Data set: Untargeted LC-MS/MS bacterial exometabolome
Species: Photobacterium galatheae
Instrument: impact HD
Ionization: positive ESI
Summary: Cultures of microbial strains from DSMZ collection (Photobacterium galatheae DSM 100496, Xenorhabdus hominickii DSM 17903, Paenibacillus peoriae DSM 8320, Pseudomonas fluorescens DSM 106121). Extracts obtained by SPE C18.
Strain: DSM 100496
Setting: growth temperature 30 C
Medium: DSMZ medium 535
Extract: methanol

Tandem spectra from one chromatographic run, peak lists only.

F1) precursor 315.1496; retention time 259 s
strong (>30%): 263.0510 315.1495 86.0487 175.0421 238.0522 272.1099 220.0400 258.1113 245.0373 149.0245

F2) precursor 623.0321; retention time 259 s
strong (>30%): 623.0317 540.0036 290.1573 558.0135 262.1595
medium (5-30%): 477.9832 120.0408 475.9864 393.9613 455.9807

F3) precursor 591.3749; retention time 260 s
strong (>30%): 248.1430 276.1406 120.0404
medium (5-30%): 389.2333 203.1120 249.1465 277.1443 86.0485 185.0993 157.0999

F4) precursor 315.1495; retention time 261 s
strong (>30%): 263.0501 315.1503 86.0483 149.0246 220.0392 224.0743 175.0418 272.1093 238.0513 245.0363

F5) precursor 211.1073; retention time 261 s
strong (>30%): 211.1070
medium (5-30%): 125.9911 86.9596 95.0023 139.0008
weak (<5%): 112.9803 108.9858 126.9985 80.9845 98.0140

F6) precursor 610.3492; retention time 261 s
strong (>30%): 500.2679 276.1406 389.2319 248.1429
medium (5-30%): 501.2723 460.2747 120.0400 277.1432 185.0987 290.1563

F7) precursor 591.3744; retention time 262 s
strong (>30%): 248.1427 276.1403 120.0402
medium (5-30%): 389.2336 203.1116 277.1440 185.0989 249.1456 86.0486 157.0998

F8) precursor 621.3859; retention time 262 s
strong (>30%): 262.1599 540.0033 120.0404 290.1583 477.9824 558.0137
medium (5-30%): 219.1090 263.1650 475.9886 403.2491

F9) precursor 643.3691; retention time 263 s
strong (>30%): 643.3687 530.2811
medium (5-30%): 531.2830 514.2801 443.2463 397.2388 430.1880 512.2679
weak (<5%): 290.1573 543.2811

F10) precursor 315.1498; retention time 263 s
strong (>30%): 149.0241 254.2272 263.0498 86.0481 175.0420 315.1494 224.0729 238.0540 313.1048
medium (5-30%): 220.0389

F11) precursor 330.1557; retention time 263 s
strong (>30%): 149.0240 298.1140 268.1012 238.0890
medium (5-30%): 275.1079 263.0484 209.0861 104.9900 299.1182 245.0940

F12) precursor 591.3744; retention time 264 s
strong (>30%): 248.1423 120.0403 276.1405
medium (5-30%): 277.1431 203.1118 86.0486 389.2332 249.1458 185.0996 157.1001

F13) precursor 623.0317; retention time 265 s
strong (>30%): 623.0329 540.0032 262.1595 290.1572 120.0403
medium (5-30%): 477.9820 558.0142 475.9870 393.9606 263.1631

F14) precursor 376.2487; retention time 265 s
strong (>30%): 376.2487 292.1837
medium (5-30%): 302.1698 209.1020 293.1705 275.1561 218.1036 303.1735 208.1178
weak (<5%): 294.1749

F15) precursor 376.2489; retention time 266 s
strong (>30%): 376.2486 292.1842
medium (5-30%): 302.1701 209.1018 293.1701 275.1573 218.1038 303.1736 208.1183
weak (<5%): 358.2359

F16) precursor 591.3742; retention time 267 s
strong (>30%): 480.2991
medium (5-30%): 120.0404 481.3028 262.1592 256.1691 409.2593 228.1724 290.1575 380.2042 86.0485

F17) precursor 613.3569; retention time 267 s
strong (>30%): 613.3561 515.2795 500.2681
medium (5-30%): 510.2657 501.2690 611.3475 610.3560 471.2723 516.2811 334.1969

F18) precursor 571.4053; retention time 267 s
strong (>30%): 228.1719 256.1700 86.0486
medium (5-30%): 203.1120 369.2636 185.0996 157.0999 257.1733 229.1753 132.0634

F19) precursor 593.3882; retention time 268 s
strong (>30%): 593.3884 480.2995
medium (5-30%): 481.3018 409.2586
weak (<5%): 380.2043 493.2950 434.2914 482.3051 363.2490 410.2621

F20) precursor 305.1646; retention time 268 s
strong (>30%): 134.0582 105.0266 194.0900
medium (5-30%): 195.0919 120.0390 262.1548 86.0518 135.0609
weak (<5%): 190.0595 69.0168

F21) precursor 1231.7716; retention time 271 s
strong (>30%): 627.3748 628.3773
medium (5-30%): 629.3798 403.2501 290.1574
weak (<5%): 474.2908 404.2531 475.2939 643.3394 316.2075

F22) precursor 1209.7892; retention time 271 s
strong (>30%): 403.2501 290.1576 474.2912 316.2080
medium (5-30%): 404.2535 262.1600 605.3917 475.2946 291.1609 185.0992

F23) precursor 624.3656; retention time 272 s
strong (>30%): 290.1577 514.2851 403.2500 622.0296 262.1600
medium (5-30%): 543.2471 291.1613 474.2911 316.2078 515.2880

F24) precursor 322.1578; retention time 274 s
strong (>30%): 322.1591 263.0497 86.0486 238.0529 175.0418 272.1102 220.0395 224.0747 245.0365 120.0403

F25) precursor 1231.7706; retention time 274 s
strong (>30%): 627.3741 628.3770
medium (5-30%): 629.3793
weak (<5%): 403.2499 290.1573 474.2905 404.2531

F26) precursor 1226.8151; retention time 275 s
strong (>30%): 627.3737
medium (5-30%): 628.3768 403.2498 474.2909 290.1574 605.3917 316.2079
weak (<5%): 404.2532 475.2945 606.3941

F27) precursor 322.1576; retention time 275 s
strong (>30%): 322.1591 263.0499 86.0485 175.0410 238.0527 220.0395 224.0755 272.1091 245.0374 281.1155

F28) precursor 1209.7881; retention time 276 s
strong (>30%): 403.2495 290.1569 474.2906 316.2083
medium (5-30%): 404.2539 262.1593 291.1616 475.2938 605.3918 185.0997

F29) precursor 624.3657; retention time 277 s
strong (>30%): 622.0292
medium (5-30%): 514.2855 290.1576 403.2499 262.1596 120.0400 540.0034 305.1784
weak (<5%): 515.2885 185.0988

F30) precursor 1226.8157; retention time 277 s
strong (>30%): 627.3740 403.2496 290.1570 304.1742 417.2666 316.2081 474.2904
medium (5-30%): 488.3080 628.3768 404.2538

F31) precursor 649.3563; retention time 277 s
strong (>30%): 649.3561 304.1737 276.1767 549.2646
medium (5-30%): 559.2192 120.0403 337.0898 417.2658 550.2646 505.2579

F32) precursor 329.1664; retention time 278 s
strong (>30%): 329.1665 263.0504 86.0483 272.1112 238.0515 175.0417 224.0753
medium (5-30%): 220.0389 245.0394 281.1170

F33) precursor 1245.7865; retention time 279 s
strong (>30%): 641.3896 627.3737 642.3934
medium (5-30%): 628.3770 643.3952 629.3796
weak (<5%): 625.3582 417.2666 304.1747 316.2081

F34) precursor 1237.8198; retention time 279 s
strong (>30%): 417.2663 304.1744 488.3075 316.2078
medium (5-30%): 418.2699 305.1775 619.4069 276.1768 489.3105 185.0992

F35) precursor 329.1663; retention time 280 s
strong (>30%): 329.1670 263.0504 86.0487 272.1110 220.0402 224.0744 238.0509 245.0357 175.0417 281.1214

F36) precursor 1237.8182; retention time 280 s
strong (>30%): 417.2664 304.1742 488.3066 316.2075
medium (5-30%): 418.2699 276.1767 619.4069 489.3105 305.1778 185.0990

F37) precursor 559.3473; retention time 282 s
strong (>30%): 262.1230 234.1253 375.2163 120.0408 216.1134
medium (5-30%): 418.2605 259.1597 244.1122 263.1274 86.0481

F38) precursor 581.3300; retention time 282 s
strong (>30%): 581.3298
medium (5-30%): 468.2421 397.1997 469.2446
weak (<5%): 422.2353 351.1910 398.2032 284.1079 467.2562 470.2429

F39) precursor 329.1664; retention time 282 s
strong (>30%): 329.1671 86.0488 263.0505 272.1106 175.0413 224.0748 220.0401 238.0536 149.0246
medium (5-30%): 120.0409

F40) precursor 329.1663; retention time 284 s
strong (>30%): 329.1646 149.0249 263.0513 86.0498 245.0383 175.0395 272.1075 238.0594 220.0394
medium (5-30%): 313.1053

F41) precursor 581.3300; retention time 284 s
strong (>30%): 581.3300
medium (5-30%): 468.2396 469.2420 397.1997
weak (<5%): 422.2321 351.1924 398.2047 467.2556 553.3380 352.1913

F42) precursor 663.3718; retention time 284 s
strong (>30%): 663.3726 549.2657
medium (5-30%): 364.1479 440.2459 603.3135 368.1820 581.3287 604.3157 505.2595 582.3306

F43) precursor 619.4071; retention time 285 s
strong (>30%): 276.1766 304.1745 120.0402 540.0023
medium (5-30%): 558.0123 277.1805 417.2660 477.9820 305.1787 617.3689

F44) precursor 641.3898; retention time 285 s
strong (>30%): 641.3904 528.3023
medium (5-30%): 529.3030 581.3304 457.2614
weak (<5%): 414.1901 527.2827 482.2955 543.2494 582.3312

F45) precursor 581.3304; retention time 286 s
strong (>30%): 581.3297
medium (5-30%): 468.2406 397.2006 469.2446
weak (<5%): 351.1928 422.2322 470.2495 398.2048 467.2602 338.1952

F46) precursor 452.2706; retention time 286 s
strong (>30%): 311.2414
medium (5-30%): 312.2455 280.2415 215.0877 111.0746 109.0610 135.0824 121.0615 120.0399
weak (<5%): 353.1501

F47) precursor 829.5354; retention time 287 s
strong (>30%): 310.2201 282.2237 567.3405 245.1651 520.2930 258.0870 397.2587 549.3273 86.0482
medium (5-30%): 585.3500

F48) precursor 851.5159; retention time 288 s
strong (>30%): 851.5151
medium (5-30%): 738.4301
weak (<5%): 739.4319 625.3577 692.4131 626.3518 793.4727 565.2261 484.2251 833.5091

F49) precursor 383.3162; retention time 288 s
strong (>30%): 130.0479 84.0322 129.0631 147.0773
medium (5-30%): 383.3168 381.2223 121.0615 95.0416 381.2661
weak (<5%): 83.0361

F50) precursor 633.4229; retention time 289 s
strong (>30%): 318.1912 290.1939 120.0401
medium (5-30%): 431.2826 319.1942 291.1964 203.1119 185.0990 86.0480 157.0996

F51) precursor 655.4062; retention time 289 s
strong (>30%): 655.4062 542.3170
medium (5-30%): 543.3201
weak (<5%): 471.2762 414.1914 527.2827 496.3070 544.3217 425.2703 472.2805

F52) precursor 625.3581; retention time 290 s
strong (>30%): 622.0287
medium (5-30%): 623.0323 625.3566 540.0034 477.9838
weak (<5%): 558.0141 514.2856 512.2690 475.9884 455.9796

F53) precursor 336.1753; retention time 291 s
strong (>30%): 331.1168 336.1743 86.0486 263.0511 281.1157 224.0750 245.0375 238.0503 272.1091
medium (5-30%): 215.0685

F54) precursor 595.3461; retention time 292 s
strong (>30%): 595.3461
medium (5-30%): 482.2575 483.2606 496.2734
weak (<5%): 425.2331 379.2235 497.2743 484.2616 593.3369 497.2370

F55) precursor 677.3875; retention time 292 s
strong (>30%): 677.3887 364.1499 617.3291 595.3481 454.2621
medium (5-30%): 549.2628 618.3318 365.1529 354.1666 596.3522

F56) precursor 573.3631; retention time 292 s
strong (>30%): 290.1574 120.0403 262.1598 244.1476 245.1444 291.1579
medium (5-30%): 432.2782 403.2503 86.0484 460.2749

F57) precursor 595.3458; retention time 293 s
strong (>30%): 595.3458 482.2571
medium (5-30%): 483.2603
weak (<5%): 496.2726 379.2238 425.2336 484.2608 497.2755 411.2174 436.2477

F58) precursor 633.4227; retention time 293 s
strong (>30%): 318.1911 290.1939 120.0400
medium (5-30%): 431.2839 291.1971 319.1941 185.0987 203.1122 86.0485 157.0998

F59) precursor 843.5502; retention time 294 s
strong (>30%): 393.2639 310.2209 282.2245 563.3428 734.4308 245.1633 480.3020
medium (5-30%): 433.2574 86.0489 394.2685

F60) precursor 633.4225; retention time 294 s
strong (>30%): 120.0401 290.1934 318.1909
medium (5-30%): 319.1940 431.2827 291.1970 185.0987 203.1122 86.0483 157.0997

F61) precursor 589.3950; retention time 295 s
strong (>30%): 120.0403 274.1612 86.0485 246.1627
medium (5-30%): 203.1123 185.0989 387.2540 157.1001 290.1557 275.1652

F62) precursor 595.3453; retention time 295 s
strong (>30%): 595.3458
medium (5-30%): 482.2567 483.2603
weak (<5%): 496.2747 593.3350 379.2251 484.2621 411.2128 497.2376 497.2817

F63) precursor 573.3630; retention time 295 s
strong (>30%): 290.1575 120.0401 262.1602 244.1476 291.1585 245.1444 432.2788 403.2487
medium (5-30%): 460.2751 272.1454

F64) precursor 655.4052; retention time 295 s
strong (>30%): 655.4054 542.3171
medium (5-30%): 543.3199 471.2760 595.3454
weak (<5%): 527.2805 414.1902 544.3223 425.2686 496.3115

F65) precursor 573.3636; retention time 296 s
strong (>30%): 290.1574 120.0404 262.1597 244.1478
medium (5-30%): 291.1582 245.1438 403.2505 272.1443 432.2782 273.1411

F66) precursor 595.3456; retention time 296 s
strong (>30%): 595.3468
medium (5-30%): 482.2567 483.2606
weak (<5%): 496.2736 379.2248 425.2329 484.2634 497.2784 294.1312 481.2706

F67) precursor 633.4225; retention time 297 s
strong (>30%): 290.1941 318.1903 120.0405
medium (5-30%): 291.1966 319.1930 431.2852 86.0488 157.1005 185.0982 203.1107

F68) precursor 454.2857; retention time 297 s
strong (>30%): 313.2588
medium (5-30%): 314.2610 282.2584 283.2623 239.2101
weak (<5%): 194.1671 216.0393 135.0794 174.9969 154.9729

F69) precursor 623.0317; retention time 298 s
strong (>30%): 623.0327 540.0024
medium (5-30%): 477.9834 558.0120 455.9796 393.9594 475.9867 413.9662 415.9639 541.0027

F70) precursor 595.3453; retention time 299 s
strong (>30%): 595.3467 482.2581
medium (5-30%): 483.2608 496.2735
weak (<5%): 425.2284 120.0390 379.2305 294.1268 186.9620 461.1953

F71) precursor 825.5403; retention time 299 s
strong (>30%): 395.2815 284.2403 312.2379 245.1643 86.0487
medium (5-30%): 254.0922 385.1985 565.3568 396.2824 215.1142

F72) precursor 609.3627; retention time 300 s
strong (>30%): 609.3628
medium (5-30%): 496.2736 497.2765 425.2327
weak (<5%): 379.2239 450.2651 498.2837 426.2356 495.2894 312.1410

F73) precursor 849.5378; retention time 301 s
strong (>30%): 849.5371
medium (5-30%): 609.3637 736.4503
weak (<5%): 847.5233 610.3663 737.4548 312.2376 631.3433 284.2420 272.1046

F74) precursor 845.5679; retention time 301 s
strong (>30%): 609.3608 284.2407 395.2804 312.2353 736.4550 610.3629 245.1639 565.3572 534.3113 284.1412

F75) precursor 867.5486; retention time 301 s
strong (>30%): 867.5486 609.3623 610.3674 865.5328
medium (5-30%): 611.3577 754.4523 864.5187 827.4909
weak (<5%): 403.2481 474.2910

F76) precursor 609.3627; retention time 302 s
strong (>30%): 609.3624
medium (5-30%): 496.2735 497.2773 425.2329
weak (<5%): 379.2251 450.2668 426.2357 498.2797 312.1410 495.2895

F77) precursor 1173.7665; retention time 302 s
strong (>30%): 587.3793 474.2905 403.2489 588.3836
medium (5-30%): 559.3834 475.2932 290.1580 316.2076 404.2526 446.2958

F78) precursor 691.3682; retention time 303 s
strong (>30%): 364.1487 631.3448 468.2768 609.3619 368.1819
medium (5-30%): 533.2314 632.3494 365.1520 469.2797 610.3653

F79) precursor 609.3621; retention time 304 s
strong (>30%): 609.3622
medium (5-30%): 496.2736 497.2767 425.2328
weak (<5%): 450.2649 379.2249 426.2361 498.2792 312.1414 495.2887

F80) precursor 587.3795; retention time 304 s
strong (>30%): 290.1576 262.1597 403.2496 120.0403 244.1476
medium (5-30%): 272.1453 446.2945 259.1600 86.0486 291.1608

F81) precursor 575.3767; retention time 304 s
strong (>30%): 575.3772
medium (5-30%): 462.2878 463.2913 391.2459
weak (<5%): 416.2786 392.2504 345.2387 444.2753 461.3037 278.1548

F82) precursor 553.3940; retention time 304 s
strong (>30%): 256.1695 228.1727 86.0487 369.2641 210.1596 225.1723 412.3081
medium (5-30%): 238.1567 253.1704 157.0994

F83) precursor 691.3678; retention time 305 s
strong (>30%): 364.1495 631.3448 468.2782 609.3615 368.1817 533.2315
medium (5-30%): 632.3515 365.1516 610.3647 469.2815

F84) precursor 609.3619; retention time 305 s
strong (>30%): 609.3622
medium (5-30%): 496.2732 497.2768 425.2335
weak (<5%): 379.2246 450.2655 426.2351 498.2789 495.2887 312.1421

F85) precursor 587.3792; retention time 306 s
strong (>30%): 290.1573 262.1599 403.2501 120.0403 244.1474
medium (5-30%): 272.1450 446.2945 259.1601 474.2909 291.1609

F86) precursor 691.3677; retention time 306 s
strong (>30%): 364.1488 468.2767 631.3446 609.3613
medium (5-30%): 368.1830 533.2323 632.3491 365.1528 469.2808 610.3663

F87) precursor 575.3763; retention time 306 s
strong (>30%): 575.3771
medium (5-30%): 462.2866
weak (<5%): 463.2912 391.2466 416.2788 392.2488 290.1566 345.2381 573.2960 464.2945

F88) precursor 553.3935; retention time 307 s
strong (>30%): 256.1696 210.1592 228.1716 225.1724 369.2639 551.3168 238.1576 412.3105
medium (5-30%): 86.0492 341.2694

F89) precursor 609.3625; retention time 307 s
strong (>30%): 609.3620 496.2741
medium (5-30%): 497.2773 425.2325
weak (<5%): 379.2243 450.2667 426.2372 498.2750 312.1416 495.2881

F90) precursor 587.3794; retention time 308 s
strong (>30%): 290.1570 262.1596 120.0401 403.2492 244.1477
medium (5-30%): 272.1449 446.2940 291.1600 86.0487 259.1596

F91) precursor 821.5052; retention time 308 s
strong (>30%): 821.5054
weak (<5%): 708.4172 455.2402 693.3787 803.4950 623.3798 419.7292 709.4234 419.2274

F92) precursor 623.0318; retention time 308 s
strong (>30%): 623.0319 510.2899 540.0031
medium (5-30%): 511.2931 477.9814 558.0157
weak (<5%): 455.9790

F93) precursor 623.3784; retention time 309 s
strong (>30%): 623.3788
medium (5-30%): 510.2900 511.2932 540.0039 439.2484
weak (<5%): 477.9846 558.0143 464.2820 393.2411 440.2534

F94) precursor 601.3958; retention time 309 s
strong (>30%): 304.1740 276.1769 120.0404 417.2666 258.1642 286.1616
medium (5-30%): 305.1753 259.1616 488.3080 460.3099

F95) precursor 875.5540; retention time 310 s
strong (>30%): 875.5535
medium (5-30%): 762.4668
weak (<5%): 623.3813 624.3842 763.4719 310.2603 338.2538 455.2430 339.2595 857.5541

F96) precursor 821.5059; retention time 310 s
strong (>30%): 821.5047
medium (5-30%): 623.3793
weak (<5%): 624.3866 708.4261 645.3585 709.4253 455.2419 649.3563 646.3671

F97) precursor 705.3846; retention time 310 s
strong (>30%): 364.1486 482.2939 645.3633 623.3789 646.3629
medium (5-30%): 533.2311 368.1830 365.1518 483.2973 624.3827

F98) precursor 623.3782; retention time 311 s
strong (>30%): 623.3784
medium (5-30%): 510.2892 540.0020 511.2928 477.9837 439.2480
weak (<5%): 558.0140 475.9875 393.9595 455.9810

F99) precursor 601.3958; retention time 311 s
strong (>30%): 304.1740 120.0402 417.2659 276.1764 258.1641
medium (5-30%): 286.1621 259.1620 305.1762 287.1590 460.3114

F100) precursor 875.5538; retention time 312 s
strong (>30%): 875.5513
medium (5-30%): 623.3772 762.4694
weak (<5%): 310.2595 272.1006 499.2889 645.3610 857.5500 821.5047 624.3773

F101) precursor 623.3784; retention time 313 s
strong (>30%): 623.3784
medium (5-30%): 510.2911 540.0033 511.2930 477.9842 439.2480 558.0134
weak (<5%): 475.9863 393.9601 455.9803

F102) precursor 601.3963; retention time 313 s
strong (>30%): 304.1738 276.1768 120.0404 417.2657 258.1646
medium (5-30%): 259.1623 488.3077 305.1759 286.1621 460.3101

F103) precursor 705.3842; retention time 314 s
strong (>30%): 364.1475 645.3613 482.2946 623.3772 368.1815
medium (5-30%): 646.3648 365.1520 624.3828 533.2276 483.2966

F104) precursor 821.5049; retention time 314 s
strong (>30%): 821.5077
medium (5-30%): 623.3794 624.3760
weak (<5%): 708.4084 337.0876

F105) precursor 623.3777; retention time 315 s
strong (>30%): 623.3781 540.0024
medium (5-30%): 510.2891 477.9841 558.0134 511.2937 455.9797 393.9612 475.9883
weak (<5%): 439.2469

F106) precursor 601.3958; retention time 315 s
strong (>30%): 304.1735 120.0409 276.1772 417.2664 258.1646 286.1616 305.1762
medium (5-30%): 259.1625 287.1592 460.3122

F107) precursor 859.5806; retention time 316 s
strong (>30%): 783.4647 784.4716 312.2405 272.1070
medium (5-30%): 284.2388 86.0491 413.2907 565.3608 641.3216 813.4847

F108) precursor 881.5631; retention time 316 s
strong (>30%): 881.5627
medium (5-30%): 623.3807 877.5502 879.5655
weak (<5%): 624.3875 879.5287 571.2373 128.9146 821.5006

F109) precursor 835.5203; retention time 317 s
strong (>30%): 835.5196 833.5042
weak (<5%): 720.4127 722.4252

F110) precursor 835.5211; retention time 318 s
strong (>30%): 835.5212
medium (5-30%): 833.5057
weak (<5%): 722.4406 723.4402 609.3427 693.3817 817.5206

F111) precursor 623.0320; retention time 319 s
strong (>30%): 623.0309 540.0032 477.9842
medium (5-30%): 558.0123 475.9874 455.9799 393.9599 415.9617 413.9657 541.0061

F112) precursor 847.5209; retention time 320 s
strong (>30%): 847.5217
weak (<5%): 734.4340 693.3793 735.4368

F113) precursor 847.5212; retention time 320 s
strong (>30%): 847.5216
weak (<5%): 734.4355 735.4349 455.2390 829.5135 693.3737

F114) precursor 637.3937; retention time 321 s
strong (>30%): 637.3950
medium (5-30%): 524.3077 525.3082
weak (<5%): 453.2643 478.2988 635.3864 337.0901 338.0932 407.2599 454.2662

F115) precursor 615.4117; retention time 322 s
strong (>30%): 318.1910 431.2845 272.1817 290.1946 120.0402 319.1940 300.1797
medium (5-30%): 502.3230 185.0989 287.1578

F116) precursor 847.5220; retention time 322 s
strong (>30%): 847.5215
weak (<5%): 734.4349 432.2365 735.4363 693.3809 455.2407 829.5092 432.7371

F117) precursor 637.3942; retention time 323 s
strong (>30%): 637.3942
medium (5-30%): 524.3068 525.3091
weak (<5%): 453.2652 407.2565 478.2970 454.2682 526.3121 523.3264 511.2464

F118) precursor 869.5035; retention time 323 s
strong (>30%): 795.4667 796.4705 825.4756
medium (5-30%): 641.3265 826.4761 797.4730 637.3929
weak (<5%): 659.3786 827.4831 388.1448
